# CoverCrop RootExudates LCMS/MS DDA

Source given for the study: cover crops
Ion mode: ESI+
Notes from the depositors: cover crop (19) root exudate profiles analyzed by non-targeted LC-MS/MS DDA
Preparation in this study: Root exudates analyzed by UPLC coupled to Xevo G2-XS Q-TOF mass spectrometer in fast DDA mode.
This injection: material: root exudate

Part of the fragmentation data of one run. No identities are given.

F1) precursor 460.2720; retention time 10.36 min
295.331  100 | 237.108  32 | 219.183  31 | 135.085  20 | 294.317  19 | 330.880  18 | 419.196  17 | 89.065  15 | 109.097  15 | 347.110  14 | 171.121  13 | 185.051  13 | 119.080  13 | 193.129  13 | 296.322  13 | 334.209  12 | 419.256  12 | 199.116  11 | 261.159  11 | 265.108  11 | 383.323  11 | 107.091  11 | 145.095  11 | 344.172  11 | 366.807  11 | 379.318  11 | 194.098  10 | 285.187  10 | 295.286  10 | 305.995  10 | 310.275  10 | 107.053  10 | 170.073  10 | 376.189  10 | 379.231  10

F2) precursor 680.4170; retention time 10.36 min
680.422  100 | 345.122  21 | 635.415  19 | 556.118  16 | 635.396  16 | 281.117  12 | 184.090  11 | 211.116  11 | 218.079  11 | 397.212  10 | 369.223  9 | 89.058  9 | 622.274  7 | 473.267  7 | 568.212  7 | 602.361  7 | 640.835  7 | 459.265  6 | 580.950  6 | 201.133  6 | 208.073  6 | 662.269  6 | 165.092  6 | 223.103  6 | 518.393  6 | 620.361  6 | 622.295  5 | 331.125  5 | 453.155  5 | 528.196  5 | 96.074  5 | 196.139  5 | 277.220  5 | 460.128  5 | 548.725  5

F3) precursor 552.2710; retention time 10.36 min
470.375  100 | 405.257  47 | 536.551  44 | 478.289  32 | 490.309  32 | 511.278  31 | 245.123  27 | 466.290  26 | 534.422  23 | 243.099  19 | 451.245  19 | 512.275  19 | 358.134  18 | 413.315  18 | 193.163  18 | 264.242  18 | 412.037  18 | 493.182  18 | 497.216  18 | 534.467  18 | 534.218  16 | 513.342  16 | 90.066  15 | 225.137  15 | 409.371  15 | 436.198  15 | 478.784  15 | 87.047  14 | 149.026  14 | 268.268  14

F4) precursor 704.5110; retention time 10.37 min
563.505  100 | 564.504  26 | 564.527  16

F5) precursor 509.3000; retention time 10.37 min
427.236  100 | 420.190  76 | 245.193  66 | 368.180  56 | 365.237  47 | 124.939  42 | 427.866  39 | 387.115  35 | 469.255  35 | 385.311  34 | 298.140  27 | 454.348  27 | 339.093  27 | 150.041  26 | 329.215  26 | 173.038  24 | 429.163  23 | 476.367  23 | 96.925  22 | 453.207  22 | 256.140  21 | 300.095  21 | 133.090  19 | 222.039  19 | 297.178  19 | 349.235  19 | 211.075  18 | 230.063  18 | 377.043  18 | 428.387  18 | 443.237  18 | 464.270  18 | 83.087  17 | 253.127  17 | 386.203  17

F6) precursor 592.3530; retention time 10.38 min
552.302  100 | 494.239  82 | 427.201  73 | 534.225  61 | 541.140  56 | 574.628  51 | 552.280  44 | 193.057  37 | 360.231  35 | 553.308  35 | 354.248  31 | 247.250  30 | 300.197  30 | 552.163  30 | 357.130  29 | 383.337  29 | 397.708  29 | 495.277  29 | 511.270  29 | 396.217  27 | 421.086  27 | 532.296  27 | 547.344  27 | 551.369  27 | 574.308  27 | 288.194  26 | 354.177  26 | 379.208  26 | 190.084  25 | 479.237  25 | 511.165  25

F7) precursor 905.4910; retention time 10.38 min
905.495  100 | 501.806  9 | 726.169  9 | 497.314  5 | 519.099  4 | 783.428  4 | 860.163  4 | 814.214  4 | 847.353  4 | 821.449  3 | 513.309  3 | 880.961  3 | 677.172  3 | 593.005  3 | 633.108  3 | 543.233  3 | 574.823  3 | 762.936  3 | 501.988  3 | 835.081  3 | 864.453  3 | 783.963  3 | 857.780  3 | 870.250  3 | 873.417  2 | 677.212  2 | 797.758  2 | 635.947  2 | 738.987  2 | 101.062  2 | 859.304  2 | 861.420  2 | 862.714  2 | 887.358  2 | 197.039  2 | 431.149  2

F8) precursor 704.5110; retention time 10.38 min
563.500  100 | 564.509  39 | 563.519  33

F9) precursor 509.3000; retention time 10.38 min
129.107  100 | 369.668  54 | 308.114  40 | 470.129  37 | 245.164  36 | 408.229  35 | 429.211  35 | 461.286  34 | 419.279  32 | 423.176  32 | 124.116  30 | 465.219  30 | 346.996  29 | 496.239  29 | 468.223  27 | 277.108  25 | 410.119  25 | 434.745  24 | 445.161  24 | 489.950  24 | 107.045  23 | 123.043  23 | 149.025  23 | 324.967  23 | 387.113  23 | 393.154  23 | 428.364  23 | 198.135  22 | 382.106  22 | 285.970  21 | 347.287  21 | 385.112  21 | 463.235  21 | 463.272  21 | 100.110  20 | 392.310  20

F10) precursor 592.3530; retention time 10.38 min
592.361  100 | 515.291  17 | 321.245  12 | 124.077  12 | 552.182  11 | 353.204  9 | 267.102  9 | 276.124  9 | 500.871  9 | 533.286  9 | 179.111  8 | 89.062  8 | 184.895  7 | 247.213  7 | 275.229  7 | 301.085  7 | 454.874  7 | 481.241  7 | 505.257  7 | 263.106  7 | 315.182  7 | 315.235  7 | 334.760  7 | 449.358  7 | 581.681  6 | 111.082  6 | 233.188  6 | 404.867  6 | 532.366  6 | 549.294  6 | 349.166  6

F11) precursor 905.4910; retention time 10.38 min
905.486  100 | 597.286  9 | 856.313  5 | 530.544  3 | 655.344  3 | 197.129  2 | 579.240  2 | 820.255  2 | 846.550  2 | 672.107  2 | 387.143  2 | 800.662  2 | 889.616  2 | 822.343  2 | 518.240  2 | 639.721  2 | 497.762  1 | 812.354  1 | 351.169  1 | 624.646  1 | 761.096  1 | 761.796  1 | 767.714  1 | 833.275  1 | 319.078  1 | 817.358  1 | 860.460  1 | 117.074  1 | 275.193  1 | 465.234  1 | 566.272  1 | 836.327  1 | 860.866  1 | 866.426  1 | 875.991  1

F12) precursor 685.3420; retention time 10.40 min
537.339  100 | 537.365  47 | 161.130  32 | 251.139  32 | 522.412  29 | 480.299  28 | 175.128  25 | 71.089  24 | 611.148  23 | 398.363  23 | 601.093  21 | 624.241  21 | 418.174  20 | 500.958  20 | 379.056  17 | 546.375  17 | 633.738  17 | 301.090  16 | 307.168  16 | 348.845  16 | 467.227  16 | 531.288  16 | 556.133  16 | 649.335  16 | 295.036  16 | 311.731  16 | 516.063  16 | 545.337  16 | 233.254  15 | 385.108  15 | 546.001  15 | 426.138  14 | 432.289  14 | 474.138  14 | 541.478  14 | 592.616  14

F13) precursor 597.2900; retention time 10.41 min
597.296  100 | 449.296  17 | 162.083  10 | 399.230  9 | 164.934  8 | 157.106  7 | 409.954  7 | 233.179  7 | 441.207  6 | 450.319  6 | 265.067  6 | 266.152  6 | 337.167  6 | 521.277  6 | 142.055  5 | 581.283  5 | 415.344  5 | 497.409  5 | 556.247  5 | 436.415  5 | 79.053  5 | 287.063  5 | 549.045  5 | 395.274  4 | 515.745  4 | 319.221  4 | 448.166  4 | 520.346  4 | 556.363  4 | 85.030  4 | 89.054  4 | 160.145  4 | 343.203  4 | 429.496  4 | 495.272  4 | 510.177  4

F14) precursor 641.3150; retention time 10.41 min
412.991  100 | 166.101  79 | 443.283  77 | 351.174  71 | 605.266  69 | 499.271  65 | 311.297  62 | 397.322  62 | 411.152  56 | 534.320  56 | 343.120  52 | 482.203  52 | 623.215  52 | 625.332  52 | 560.777  50 | 135.116  48 | 513.750  48 | 535.033  48 | 293.078  46 | 293.165  46 | 361.235  46 | 461.131  46 | 559.225  46 | 126.128  44 | 130.088  42 | 192.176  42 | 307.223  42 | 494.270  42 | 363.157  40 | 469.231  40 | 594.422  40 | 292.113  38 | 359.278  38 | 395.183  38 | 462.290  38

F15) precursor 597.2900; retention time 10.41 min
449.281  100 | 504.302  94 | 557.268  92 | 471.056  71 | 310.215  65 | 430.188  65 | 580.353  57 | 353.166  51 | 378.084  49 | 475.843  49 | 534.715  49 | 121.095  47 | 301.162  47 | 319.299  47 | 482.251  47 | 494.473  45 | 113.110  43 | 395.193  43 | 451.190  43 | 579.471  43 | 123.127  41 | 156.112  41 | 400.167  41 | 437.221  41 | 139.068  39 | 227.049  39 | 231.091  39 | 455.156  39 | 509.192  39 | 539.994  39 | 557.211  39

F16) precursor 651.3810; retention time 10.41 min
511.404  100 | 411.168  13 | 440.101  11 | 615.399  11 | 619.262  10 | 512.308  10 | 634.360  9 | 309.172  9 | 633.369  9 | 506.083  8 | 628.855  8 | 333.029  7 | 501.342  7 | 306.223  7 | 373.288  7 | 451.232  7 | 589.292  7 | 199.108  6 | 456.764  6 | 474.222  6 | 529.900  6 | 456.172  6 | 576.362  6 | 209.074  6 | 341.086  6 | 374.114  6 | 413.107  6 | 497.362  6 | 199.123  6 | 324.143  6 | 439.060  6 | 608.142  6 | 220.098  5 | 489.970  5 | 491.729  5

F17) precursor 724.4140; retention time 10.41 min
724.424  100 | 559.399  68 | 462.407  66 | 679.129  54 | 691.097  53 | 528.270  48 | 713.001  39 | 563.729  36 | 453.111  33 | 563.061  33 | 704.827  33 | 523.461  32 | 697.304  31 | 529.328  30 | 562.286  30 | 64.982  29 | 366.024  29 | 377.075  29 | 511.258  29 | 607.207  29 | 439.311  27 | 650.391  27 | 131.070  26 | 153.045  26 | 184.072  26 | 341.195  26 | 355.188  26 | 453.175  26 | 526.997  25 | 539.793  25 | 552.185  25 | 595.414  25 | 683.201  25 | 446.188  24 | 617.337  24 | 665.003  24

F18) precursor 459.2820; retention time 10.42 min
213.192  100 | 247.053  67 | 295.314  49 | 189.013  48 | 213.247  40 | 258.049  37 | 265.107  37 | 247.071  31 | 199.043  30 | 430.136  28 | 441.208  28 | 119.077  25 | 330.876  25 | 213.166  23 | 344.111  22 | 293.017  21 | 274.150  20 | 419.231  19 | 383.315  18 | 105.035  17 | 249.938  17 | 418.316  17 | 82.069  16 | 132.988  16 | 195.077  16 | 337.093  16 | 378.152  16 | 419.247  16 | 121.101  15 | 124.997  15 | 189.006  15 | 217.088  15 | 237.045  15 | 259.053  15 | 338.899  15 | 401.263  15

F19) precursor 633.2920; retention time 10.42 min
502.350  100 | 117.958  95 | 319.268  85 | 410.747  85 | 186.124  82 | 188.096  82 | 505.309  82 | 243.101  77 | 360.195  77 | 160.157  75 | 469.283  70 | 527.457  70 | 586.481  67 | 611.356  65 | 133.086  62 | 401.118  62 | 526.815  62 | 393.961  60 | 589.366  60 | 593.279  60 | 618.929  60 | 103.078  58 | 292.166  58 | 487.044  58 | 493.400  58 | 522.638  55 | 159.130  53 | 364.931  53 | 445.219  53 | 488.249  53 | 546.140  53 | 571.815  53 | 121.062  50 | 221.136  50 | 291.104  50 | 355.254  50

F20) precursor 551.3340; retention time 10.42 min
151.071  100 | 112.118  86 | 345.179  84 | 534.371  67 | 174.059  63 | 231.142  63 | 311.114  63 | 473.214  63 | 386.163  61 | 511.311  59 | 391.939  57 | 284.185  55 | 336.372  55 | 128.034  51 | 139.075  51 | 140.993  49 | 491.142  49 | 169.049  47 | 504.220  47 | 363.111  45 | 197.084  43 | 386.025  43 | 426.236  43 | 499.327  43 | 505.255  43 | 187.073  41 | 331.123  41 | 361.195  41 | 435.080  41 | 235.072  39 | 262.167  39 | 447.159  39 | 503.243  39 | 511.237  39 | 533.414  39 | 533.457  39

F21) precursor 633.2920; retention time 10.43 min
224.141  100 | 432.716  95 | 147.090  79 | 575.295  67 | 483.417  58 | 593.055  58 | 540.968  53 | 89.036  51 | 307.126  51 | 470.380  49 | 485.357  49 | 489.172  47 | 571.267  47 | 237.151  46 | 275.123  46 | 535.443  46 | 544.005  46 | 393.224  44 | 143.079  42 | 284.140  42 | 343.170  40 | 515.000  40 | 573.232  40 | 147.078  39 | 149.094  39 | 232.092  39 | 407.150  39 | 613.842  39 | 235.164  37 | 389.172  37 | 616.340  37 | 248.238  35 | 344.194  35 | 506.351  35 | 530.348  35 | 592.945  35

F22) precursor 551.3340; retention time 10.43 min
465.126  100 | 421.264  78 | 522.269  64 | 142.058  55 | 326.290  55 | 436.128  55 | 429.981  53 | 435.064  53 | 533.477  53 | 141.093  52 | 487.048  52 | 434.029  48 | 97.104  47 | 300.217  47 | 447.178  45 | 513.420  45 | 274.789  43 | 327.209  43 | 365.249  43 | 377.268  43 | 183.175  41 | 289.139  41 | 373.160  40 | 492.753  40 | 371.163  38 | 386.180  38 | 384.129  36 | 385.123  36 | 392.258  36 | 505.305  36 | 385.279  34 | 521.318  34

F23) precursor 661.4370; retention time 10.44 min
661.447  100 | 483.311  19 | 442.402  12 | 339.149  10 | 569.327  8 | 568.372  8 | 615.306  7 | 71.088  7 | 620.356  7 | 366.133  6 | 189.179  6 | 420.234  6 | 580.298  5 | 581.211  5 | 115.045  5 | 177.098  5 | 499.346  5 | 560.158  5 | 588.129  5 | 336.030  5 | 73.062  5 | 561.425  5 | 116.110  4 | 175.092  4 | 539.916  4 | 584.915  4 | 602.097  4 | 616.277  4 | 620.302  4 | 316.219  4 | 349.107  4 | 443.132  4 | 478.118  4 | 603.921  4 | 224.130  4 | 256.978  4

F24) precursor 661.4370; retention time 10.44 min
436.384  100 | 587.233  64 | 643.372  62 | 133.095  61 | 211.146  59 | 643.409  48 | 121.065  47 | 387.218  44 | 417.181  37 | 493.141  36 | 227.874  35 | 621.745  35 | 254.141  32 | 376.210  32 | 620.967  32 | 423.128  31 | 509.269  31 | 620.036  31 | 578.060  30 | 650.128  30 | 438.277  28 | 539.084  28 | 553.156  27 | 643.519  27 | 538.761  26 | 574.199  26 | 87.042  25 | 251.110  25 | 333.265  25 | 450.162  25 | 495.272  25 | 644.406  25

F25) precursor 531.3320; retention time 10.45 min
409.141  100 | 240.122  23 | 514.377  17 | 407.139  17 | 359.120  15 | 491.208  12 | 470.336  11 | 410.155  10 | 146.114  10 | 450.346  10 | 492.188  10 | 395.196  9 | 408.172  9 | 421.270  9 | 408.156  9 | 411.302  9 | 450.129  9 | 312.177  8 | 422.820  8 | 487.295  8 | 230.100  8 | 297.007  8 | 381.189  8 | 397.304  8 | 428.280  8 | 142.124  7 | 292.917  7 | 351.686  7 | 379.127  7 | 445.270  7 | 250.148  7 | 286.199  7 | 371.261  7 | 379.069  7 | 407.129  7 | 409.113  7

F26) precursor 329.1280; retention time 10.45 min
248.160  100 | 206.968  46 | 138.996  41 | 139.005  38 | 129.019  33 | 119.085  28 | 98.985  27 | 140.011  27 | 283.146  26 | 203.091  24 | 202.154  22 | 243.096  21 | 297.161  21 | 162.130  20 | 289.270  19 | 135.115  18 | 160.110  18 | 278.219  18 | 91.053  17 | 146.096  17 | 151.054  17 | 185.086  17 | 246.135  17 | 270.245  17 | 112.091  17 | 161.095  17 | 184.887  16 | 247.147  16 | 247.164  16 | 251.117  16 | 273.077  16 | 312.185  16

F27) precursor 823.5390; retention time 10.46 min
823.541  100 | 695.400  9 | 683.978  9 | 692.305  6 | 357.147  6 | 692.028  6 | 546.376  6 | 601.962  6 | 805.481  6 | 493.176  5 | 572.416  5 | 713.137  5 | 514.520  4 | 555.326  4 | 474.273  4 | 776.743  4 | 425.127  4 | 631.666  4 | 661.279  4 | 722.527  4 | 781.351  4 | 312.148  4 | 557.346  4 | 669.357  4 | 732.984  4 | 805.539  4 | 607.163  3 | 627.702  3 | 721.327  3 | 801.791  3 | 183.181  3 | 434.310  3 | 655.214  3 | 695.193  3 | 806.477  3 | 815.403  3

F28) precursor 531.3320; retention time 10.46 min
491.274  100 | 409.123  65 | 473.338  60 | 473.357  47 | 409.149  45 | 403.270  43 | 351.949  34 | 528.639  30 | 317.221  28 | 410.100  23 | 497.331  21 | 265.104  19 | 216.080  18 | 247.095  17 | 373.800  17 | 347.185  17 | 347.209  16 | 373.199  16 | 161.999  16 | 430.103  16 | 473.220  16 | 105.069  15 | 325.172  14 | 205.157  13 | 283.085  13 | 349.218  13 | 425.248  13 | 451.292  13 | 514.224  13 | 286.123  13 | 449.380  12

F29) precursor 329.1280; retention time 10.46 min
129.018  100 | 109.107  90 | 289.154  55 | 296.199  40 | 129.023  38 | 142.943  35 | 258.221  31 | 143.088  29 | 175.115  28 | 205.121  25 | 312.194  25 | 130.032  25 | 248.074  25 | 130.081  23 | 172.085  22 | 255.219  22 | 68.998  21 | 231.082  21 | 269.169  20 | 271.780  20 | 281.080  20 | 289.260  20 | 137.095  19 | 215.131  19 | 246.103  19 | 271.138  19 | 116.069  18 | 148.121  18 | 183.132  18 | 184.035  18 | 199.057  18 | 223.146  18 | 297.156  18 | 157.976  17 | 199.075  17 | 271.165  17

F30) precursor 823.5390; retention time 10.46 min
823.537  100 | 717.336  13 | 780.503  10 | 730.030  7 | 819.190  6 | 337.176  6 | 406.220  6 | 567.221  6 | 571.487  6 | 719.868  5 | 125.034  4 | 299.027  4 | 670.496  4 | 683.500  4 | 684.450  4 | 729.334  4 | 778.214  4 | 792.523  4 | 701.974  4 | 783.137  4 | 537.745  4 | 595.294  4 | 743.158  4 | 654.044  4 | 694.479  4 | 273.077  4 | 413.126  4 | 779.139  4 | 180.097  4 | 457.268  4 | 583.334  3

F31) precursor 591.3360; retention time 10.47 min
591.345  100 | 247.083  32 | 562.870  31 | 550.303  29 | 456.269  28 | 415.206  27 | 427.323  25 | 104.075  24 | 345.214  22 | 378.244  19 | 282.082  19 | 282.914  19 | 109.104  18 | 431.707  18 | 475.051  18 | 468.282  17 | 381.091  16 | 473.097  16 | 271.974  16 | 550.329  16 | 374.110  15 | 462.776  15 | 491.236  15 | 404.267  14 | 462.363  14 | 301.217  12 | 361.144  12 | 364.129  12 | 377.235  12 | 498.240  12 | 555.131  12 | 556.220  12 | 575.314  12 | 247.182  12

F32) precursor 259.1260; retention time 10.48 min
245.118  100 | 216.103  64 | 217.101  45 | 136.936  38 | 93.076  38 | 118.920  34 | 185.039  34 | 245.129  34 | 129.025  32 | 184.061  30 | 226.085  29 | 177.062  28 | 205.197  26 | 199.142  25 | 244.189  25 | 131.002  24 | 149.131  23 | 202.079  23 | 231.080  22 | 91.050  21 | 231.113  21 | 242.105  21 | 119.087  20 | 148.123  20 | 149.045  20 | 161.058  20 | 171.084  20 | 214.126  20 | 129.038  19 | 215.094  19 | 122.021  18 | 176.930  18 | 244.111  18 | 136.929  17

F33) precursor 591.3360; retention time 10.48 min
591.342  100 | 463.233  50 | 189.171  44 | 568.375  32 | 586.813  31 | 273.144  30 | 395.183  30 | 411.173  30 | 462.144  30 | 491.230  30 | 573.318  29 | 574.280  29 | 357.087  27 | 375.133  27 | 212.904  23 | 520.347  23 | 533.174  23 | 229.117  22 | 326.197  22 | 373.204  22 | 279.130  21 | 280.843  21 | 323.088  21 | 392.880  21 | 479.260  21 | 510.288  21 | 157.088  20 | 279.171  20 | 303.228  20

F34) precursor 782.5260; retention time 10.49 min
782.518  100 | 756.446  28 | 737.333  11 | 742.272  8 | 640.711  8 | 686.315  8 | 427.229  7 | 692.323  7 | 762.747  7 | 773.356  7 | 360.146  7 | 728.880  7 | 399.240  6 | 502.665  6 | 560.231  6 | 578.259  6 | 603.302  6 | 203.027  6 | 618.256  6 | 522.914  6 | 700.947  6 | 660.957  5 | 175.033  5 | 410.980  5 | 461.143  5 | 510.255  5 | 685.419  5 | 199.135  5 | 512.285  5 | 599.089  5 | 623.065  5 | 652.988  5 | 696.241  5 | 736.067  5 | 367.200  5 | 443.231  5

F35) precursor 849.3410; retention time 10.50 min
849.342  100 | 156.044  7 | 648.345  4 | 548.372  4 | 604.847  3 | 464.290  3 | 597.367  3 | 115.076  3 | 369.155  2 | 832.614  2 | 750.297  2 | 117.089  2 | 704.489  2 | 719.169  2 | 256.056  2 | 515.121  2 | 368.137  2 | 831.442  2 | 833.590  2 | 725.263  2 | 754.299  2 | 797.313  2 | 831.381  2 | 215.125  1 | 233.183  1 | 444.181  1 | 568.450  1 | 626.375  1 | 729.293  1 | 770.195  1 | 777.446  1 | 832.333  1 | 834.349  1

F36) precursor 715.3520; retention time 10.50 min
715.361  100 | 575.500  21 | 347.087  12 | 597.182  11 | 668.311  9 | 633.978  8 | 695.729  8 | 407.990  7 | 421.990  7 | 407.213  6 | 544.439  6 | 669.420  6 | 491.159  6 | 628.252  6 | 457.137  5 | 497.223  5 | 599.167  5 | 656.398  5 | 707.424  5 | 652.109  5 | 671.334  5 | 514.227  5 | 210.166  5 | 227.235  5 | 361.268  5 | 408.848  5 | 413.192  5 | 478.297  5 | 583.354  5 | 583.985  5 | 140.073  5 | 169.128  5 | 383.196  5 | 635.131  5 | 674.314  5 | 675.287  5

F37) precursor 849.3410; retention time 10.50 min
849.339  100 | 723.430  5 | 832.479  4 | 754.293  4 | 768.395  4 | 189.029  4 | 496.364  4 | 422.194  3 | 713.121  3 | 230.220  3 | 265.108  3 | 650.028  3 | 749.333  3 | 539.220  2 | 832.593  2 | 476.244  2 | 625.307  2 | 769.168  2 | 787.489  2 | 809.319  2 | 291.218  2 | 552.772  2 | 60.050  2 | 663.343  2 | 786.089  2 | 472.267  2 | 504.986  2 | 822.403  2 | 376.312  2 | 425.013  2 | 428.236  2 | 571.778  2 | 703.233  2 | 812.029  2 | 821.329  2 | 229.051  2

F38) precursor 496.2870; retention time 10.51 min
260.010  100 | 455.248  100 | 457.334  98 | 400.346  96 | 455.328  92 | 173.085  90 | 442.359  83 | 215.084  77 | 330.177  71 | 281.175  69 | 468.327  63 | 414.363  60 | 455.177  58 | 215.098  56 | 165.134  54 | 167.033  54 | 367.249  54 | 368.982  54 | 369.231  54 | 259.113  52 | 245.134  48 | 318.227  48 | 355.238  48 | 421.387  48 | 456.309  48 | 460.334  48 | 383.268  46 | 384.272  46 | 436.422  46 | 157.066  44 | 205.048  44 | 399.018  44 | 434.410  44 | 461.319  44 | 296.055  42 | 314.933  42

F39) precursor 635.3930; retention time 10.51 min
635.398  100 | 474.269  22 | 344.181  19 | 426.409  16 | 384.270  15 | 522.271  13 | 496.330  13 | 323.136  12 | 483.716  11 | 396.771  11 | 556.305  11 | 591.388  11 | 345.128  11 | 343.217  10 | 249.109  9 | 311.249  9 | 572.319  9 | 115.082  9 | 421.246  9 | 357.239  9 | 420.346  8 | 594.206  8 | 602.631  8 | 116.123  8 | 437.080  8 | 594.973  8 | 133.087  7 | 291.144  7 | 410.359  7

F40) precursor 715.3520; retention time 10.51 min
671.478  100 | 652.314  61 | 657.380  56 | 64.983  54 | 540.352  53 | 320.217  50 | 574.481  50 | 575.507  50 | 576.258  50 | 601.331  50 | 698.566  46 | 211.088  42 | 422.652  42 | 623.111  42 | 147.097  39 | 628.913  39 | 143.063  38 | 241.195  38 | 311.249  38 | 278.901  36 | 375.225  36 | 530.833  36 | 582.242  36 | 212.135  33 | 502.077  33 | 533.380  33 | 696.242  32 | 377.157  31 | 405.023  31 | 337.221  28 | 349.140  28 | 628.199  28 | 668.809  28 | 670.198  28 | 707.344  28
